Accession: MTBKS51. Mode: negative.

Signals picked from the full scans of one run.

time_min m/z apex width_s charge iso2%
12.42 174.825 3.3e1 7 - -
12.43 485.277 4.1e1 4 - -
12.45 199.803 3.8e1 9 - -
12.45 486.294 1.6e1 4 - -
12.45 179.845 5.1e0 4 - -
12.46 405.262 2.1e1 4 - -
12.46 178.978 7.1e0 6 - -
12.46 118.900 4.1e0 4 - -
12.46 405.272 1.6e1 5 - -
12.46 143.868 8.1e0 2 - -
12.46 141.871 8.1e0 5 - -
12.47 125.875 2.1e1 5 - -
12.47 127.872 1.9e1 3 - -
12.48 112.982 1.3e1 10 - -
12.48 206.965 1.0e1 3 - -
12.50 199.808 3.6e1 4 - -
12.51 102.948 1.1e1 7 - -
12.51 174.830 3.3e1 5 - -
12.51 103.917 6.1e0 6 - -
12.52 485.275 4.8e1 8 - -
12.55 162.840 4.3e1 9 - -
12.55 176.824 1.2e1 8 - -
12.55 159.877 8.1e0 4 - -
12.55 179.839 6.1e0 5 - -
12.55 210.825 6.1e0 3 - -
12.57 141.872 1.2e1 3 - -
12.58 199.803 3.5e1 4 - -
12.58 250.144 6.1e0 5 - -
12.59 138.873 1.6e1 6 - -
12.61 127.905 4.1e0 5 - -
12.62 117.926 2.2e1 15 - -
12.62 311.169 4.2e1 4 - -
12.62 117.930 2.5e1 15 - -
12.62 114.938 1.0e1 4 - -
12.62 118.899 5.1e0 5 - -
12.65 201.804 1.0e1 6 - -
12.65 178.865 9.1e0 4 - -
12.65 171.835 8.1e0 6 - -
12.67 325.181 1.2e1 3 - -
12.67 162.985 7.6e0 5 - -
12.67 135.900 6.9e0 5 - -
12.68 160.842 5.5e1 13 - -
12.68 137.007 3.2e1 38 - -
12.68 309.171 1.5e1 8 - -
12.68 194.830 4.1e0 4 - -
12.68 179.842 4.1e0 4 - -
12.68 143.870 5.1e0 5 - -
12.68 178.977 4.1e0 4 - -
12.69 125.873 2.3e1 12 - -
12.70 136.875 2.7e1 5 - -
12.71 134.872 1.7e1 5 - -
12.72 180.854 1.0e1 4 - -
12.73 164.836 1.3e1 3 - -
12.73 100.930 3.1e1 15 - -
12.73 114.934 1.0e1 4 - -
12.73 153.875 8.1e0 3 - -
12.73 118.932 7.1e0 5 - -
12.73 174.867 6.2e0 5 - -
12.75 162.839 4.1e1 21 - -
12.75 486.280 2.1e1 8 - -
12.75 127.872 1.7e1 6 - -
12.76 195.811 4.9e1 11 - -
12.76 100.934 2.5e1 7 - -
12.76 136.889 2.4e1 4 - -
12.76 241.791 7.1e0 7 - -
12.76 210.813 5.1e0 3 - -
12.77 134.893 2.8e1 7 - -
12.79 134.887 4.5e1 3 - -
12.79 311.164 3.4e1 16 - -
12.81 174.830 3.5e1 8 - -
12.81 199.800 2.3e1 4 - -
12.82 164.837 1.4e1 7 - -
12.82 221.836 4.1e0 4 - -
12.82 113.920 4.1e0 5 - -
12.83 311.169 3.7e1 15 - -
12.83 125.872 1.8e1 7 - -
12.84 138.865 1.2e1 4 - -
12.84 163.865 7.8e0 5 - -
12.84 159.872 7.5e0 5 - -
12.84 496.718 7.1e0 5 - -
12.84 182.859 7.1e0 5 - -
12.85 129.869 5.1e0 7 - -
12.87 118.989 7.1e0 9 - -
12.88 183.014 9.1e0 6 - -
12.89 114.934 1.5e1 3 - -
12.90 325.188 1.1e1 12 - -
12.90 127.874 1.2e1 5 - -
12.91 311.162 3.8e1 6 - -
12.91 136.873 2.4e1 6 - -
12.91 128.922 4.1e0 5 - -
12.92 160.841 3.9e1 26 - -
12.92 144.904 6.9e0 3 - -
12.93 197.804 5.1e1 9 - -
12.93 136.879 4.0e1 5 - -
12.93 117.926 2.7e1 13 - -
12.93 299.253 1.8e1 3 - -
12.94 206.977 9.1e0 6 - -
12.95 405.264 2.3e1 8 - -
12.95 176.830 1.8e1 4 - -
12.95 316.728 1.4e1 13 - -
12.95 173.831 7.1e0 5 - -
12.95 118.007 4.1e0 5 - -
12.95 263.166 4.1e1 6 - -
12.95 486.286 3.5e1 8 - -
12.95 112.993 8.1e0 5 - -
12.96 134.888 4.6e1 9 - -
12.96 174.827 4.0e1 3 - -
12.96 114.932 1.0e1 8 - -
12.96 451.337 5.1e0 5 - -
12.97 183.011 9.1e0 9 - -
13.00 199.804 3.0e1 13 - -
13.01 138.866 1.7e1 5 - -
13.02 199.854 9.7e0 4 - -
13.03 102.943 9.0e0 5 - -
13.03 178.974 7.1e0 5 - -
13.04 125.873 1.2e1 12 - -
13.04 316.734 9.1e0 4 - -
13.04 162.982 8.1e0 7 - -
13.06 318.727 1.0e1 3 - -
13.06 325.177 6.1e0 6 - -
13.06 140.861 4.1e0 4 - -
13.06 127.869 1.2e1 8 - -
13.06 174.868 6.1e0 4 - -
13.07 174.824 3.2e1 5 - -
13.07 143.868 6.1e0 4 - -
13.08 311.162 2.0e1 5 - -
13.08 118.898 9.1e0 4 - -
13.09 161.859 1.2e1 6 - -
13.10 102.949 1.1e1 7 - -
13.10 163.864 8.1e0 3 - -
13.11 486.287 3.0e1 3 - -
13.12 137.004 3.0e1 4 - -
13.12 199.801 2.5e1 8 - -
13.12 134.989 6.3e0 5 - -
13.12 173.825 5.1e0 7 - -
13.12 405.271 2.0e1 20 - -
13.12 162.975 6.3e0 6 - -
13.13 134.885 4.3e1 3 - -
13.13 122.892 5.1e0 6 - -
13.14 197.805 4.2e1 5 - -
13.14 117.924 2.3e1 7 - -
13.14 176.839 8.4e0 4 - -
13.17 118.988 6.1e0 5 - -
13.18 114.939 1.0e1 4 - -
13.18 118.932 9.1e0 8 - -
13.19 100.931 3.4e1 10 - -
13.19 138.869 1.8e1 12 - -
13.19 128.930 6.1e0 8 - -
13.21 146.939 7.1e0 5 - -
13.22 102.935 1.7e1 5 - -
13.22 141.863 6.1e0 3 - -
13.24 216.810 4.1e0 4 - -
13.25 127.874 9.1e0 3 - -
13.25 173.827 7.0e0 3 - -
13.25 104.924 6.4e0 4 - -
13.25 206.825 5.8e0 4 - -
13.26 137.007 2.7e1 9 - -
13.26 264.165 1.8e1 4 - -
13.26 405.262 1.8e1 5 - -
13.26 192.824 5.1e0 7 - -
13.27 127.870 1.3e1 4 - -
13.28 487.284 5.1e0 5 - -
13.28 140.863 7.1e0 5 - -
13.28 171.825 4.1e0 6 - -
13.29 197.808 5.6e1 7 - -
13.29 162.840 3.3e1 15 - -
13.29 311.175 1.8e1 6 - -
13.31 125.873 1.6e1 11 - -
13.31 692.594 5.1e0 5 - -
13.31 118.992 4.8e0 6 - -
13.32 134.892 3.7e1 4 - -
13.34 713.181 1.5e1 5 - -
13.34 316.712 8.1e0 5 - -
13.34 104.920 4.1e0 3 - -
13.34 312.722 6.1e0 3 - -
13.35 320.729 4.1e0 5 - -
13.36 137.007 2.9e1 6 - -
13.36 405.260 1.6e1 4 - -
13.37 325.183 1.3e1 6 - -
13.37 184.859 9.3e0 4 - -
13.38 162.838 2.8e1 15 - -
13.39 118.926 9.5e0 7 - -
13.39 141.863 5.1e0 5 - -
13.40 486.274 2.1e1 6 - -
13.40 318.725 1.5e1 6 - -
13.40 128.926 7.1e0 3 - -
13.40 297.236 5.1e0 5 - -
13.41 314.723 1.0e1 4 - -
13.41 401.810 6.1e0 4 - -
13.42 195.809 2.9e1 7 - -
13.42 118.995 8.1e0 3 - -
13.42 339.198 6.9e0 6 - -
13.43 297.722 4.1e0 5 - -
13.44 125.876 8.2e0 4 - -
13.44 118.930 8.1e0 3 - -
13.45 197.806 3.8e1 8 - -
13.45 299.253 1.0e1 6 - -
13.45 164.840 1.0e1 4 - -
13.45 117.925 2.3e1 4 - -
13.46 160.841 2.6e1 25 - -
